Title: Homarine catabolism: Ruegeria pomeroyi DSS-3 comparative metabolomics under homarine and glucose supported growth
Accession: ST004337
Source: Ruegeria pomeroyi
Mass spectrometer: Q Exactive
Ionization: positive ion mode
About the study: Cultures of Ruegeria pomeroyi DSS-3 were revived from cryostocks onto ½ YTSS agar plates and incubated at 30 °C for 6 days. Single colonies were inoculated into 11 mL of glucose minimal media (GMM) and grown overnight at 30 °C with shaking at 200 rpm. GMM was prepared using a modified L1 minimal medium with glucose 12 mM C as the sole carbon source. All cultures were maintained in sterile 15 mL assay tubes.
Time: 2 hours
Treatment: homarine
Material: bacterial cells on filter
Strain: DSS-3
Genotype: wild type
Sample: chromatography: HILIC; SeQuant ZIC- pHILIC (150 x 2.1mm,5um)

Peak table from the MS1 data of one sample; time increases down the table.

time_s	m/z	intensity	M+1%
156	392.288	3.2e4	-
157	367.332	1.6e4	-
158	139.050	3.9e4	-
158	108.058	1.9e4	-
158	122.547	1.9e4	-
158	103.051	1.7e4	-
159	119.083	5.1e4	-
159	170.970	2.9e4	-
160	162.111	1.9e4	-
162	424.363	1.7e4	-
162	258.279	1.6e4	-
163	423.183	1.6e4	-
164	361.197	2.0e4	-
164	148.039	1.7e4	-
164	334.311	1.7e4	-
164	204.187	1.7e4	-
165	278.903	2.5e4	-
165	139.112	1.6e4	-
166	151.092	2.9e4	-
166	204.123	1.6e4	-
167	214.144	1.6e4	-
168	139.050	4.5e4	-
169	115.070	2.7e4	-
172	95.025	1.5e5	-
174	133.064	2.7e4	-
175	69.045	7.5e4	-
175	247.165	1.7e4	-
175	340.348	1.7e4	-
176	152.071	1.7e4	-
176	233.915	1.6e4	-
177	97.040	7.7e4	-
177	115.123	2.1e4	-
178	126.066	1.5e5	-
178	136.087	1.4e5	-
178	154.098	1.4e5	-
178	151.097	1.4e5	-
178	125.082	1.3e5	-
178	167.093	1.3e5	-
178	156.077	1.0e5	-
178	128.082	9.5e4	-
178	149.082	9.4e4	-
178	170.093	8.9e4	-
178	152.082	8.7e4	-
178	153.077	8.4e4	-
178	141.077	8.2e4	-
178	109.076	8.0e4	-
178	111.092	7.7e4	-
178	117.066	7.4e4	-
178	126.103	6.6e4	-
178	150.103	6.3e4	-
178	100.051	6.0e4	-
178	108.056	5.1e4	-
178	142.098	4.9e4	-
178	168.077	4.8e4	-
178	195.088	4.8e4	-
178	142.061	4.6e4	-
178	115.087	4.2e4	-
178	175.097	4.2e4	-
178	144.077	4.0e4	-
178	139.087	3.4e4	-
178	168.096	3.3e4	-
178	169.072	2.9e4	-
178	129.102	2.6e4	-
178	137.071	2.4e4	-
178	204.123	2.1e4	-
178	120.056	2.0e4	-
178	102.055	1.6e4	-
178	116.082	1.6e4	-
179	139.050	4.6e4	-
181	396.916	1.8e4	-
181	360.324	1.8e4	-
182	383.400	2.2e4	-
182	469.938	1.7e4	-
183	69.045	1.3e5	-
183	122.072	8.4e4	-
184	98.985	3.5e4	-
184	133.064	2.6e4	-
184	257.063	1.8e4	-
185	88.076	1.9e5	-
185	175.039	1.6e5	-
185	131.075	1.0e5	-
185	305.107	2.3e4	-
185	80.949	1.9e4	-
185	229.191	1.7e4	-
186	216.066	1.1e5	-
186	191.013	3.6e4	-
186	397.270	2.4e4	-
187	153.057	3.8e4	-
187	335.158	2.0e4	-
188	250.051	1.5e5	11
188	302.147	1.9e4	-
189	275.104	2.5e4	-
189	367.094	1.6e4	-
190	277.095	3.6e4	-
190	332.162	2.3e4	-
190	474.894	2.0e4	-
190	188.032	2.0e4	-
190	111.081	1.7e4	-
191	194.154	1.6e4	-
192	262.125	2.7e4	-
